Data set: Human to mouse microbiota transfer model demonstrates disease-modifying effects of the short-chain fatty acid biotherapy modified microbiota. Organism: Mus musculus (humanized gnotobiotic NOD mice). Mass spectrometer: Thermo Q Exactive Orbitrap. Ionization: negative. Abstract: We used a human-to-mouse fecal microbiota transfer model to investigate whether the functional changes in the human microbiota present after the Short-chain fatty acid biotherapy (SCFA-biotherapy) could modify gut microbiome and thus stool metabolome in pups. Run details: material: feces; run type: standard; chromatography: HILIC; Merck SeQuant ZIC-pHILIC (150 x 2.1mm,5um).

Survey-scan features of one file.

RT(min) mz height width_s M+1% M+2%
2.67 118.0410 6.0e4 4 - -
2.67 147.0674 5.6e4 5 - -
2.67 173.0827 4.5e4 9 - -
2.67 201.0775 3.7e4 6 - -
2.67 173.0459 3.3e4 5 - -
2.91 163.0624 1.7e5 4 - -
2.91 136.0515 1.6e5 4 - -
2.91 132.0566 1.5e5 5 - -
2.91 145.0517 1.4e5 4 - -
2.91 148.0516 1.3e5 4 - -
2.91 124.0515 1.1e5 5 - -
2.91 122.0360 1.0e5 4 - -
2.91 120.0567 9.4e4 4 - -
2.91 150.0672 8.9e4 4 - -
2.91 133.0519 7.9e4 4 - -
2.91 110.0358 7.1e4 4 - -
2.91 134.0360 7.0e4 5 - -
2.91 131.0359 6.7e4 5 - -
2.91 147.0673 6.6e4 4 - -
2.91 177.0783 5.9e4 5 - -
2.91 138.0672 5.8e4 4 - -
2.91 162.0672 5.4e4 4 - -
2.91 118.0410 5.2e4 6 - -
2.91 134.0724 4.9e4 5 - -
2.91 113.0356 3.9e4 8 - -
2.91 161.0464 3.4e4 6 - -
2.91 125.0355 3.3e4 10 - -
2.93 130.0410 7.5e4 4 - -
2.93 186.0784 5.2e4 5 - -
2.93 348.8827 4.0e4 71 - -
2.93 105.0457 3.5e4 6 - -
2.99 260.9287 3.2e4 58 - -
3.02 132.0566 1.6e5 4 - -
3.02 131.0361 8.3e4 4 - -
3.02 133.0519 7.6e4 4 - -
3.02 130.0409 7.5e4 5 - -
3.02 666.0594 6.6e4 15 53 -
3.02 118.0410 5.8e4 4 - -
3.02 147.0673 3.8e4 10 - -
3.02 175.0623 3.4e4 4 - -
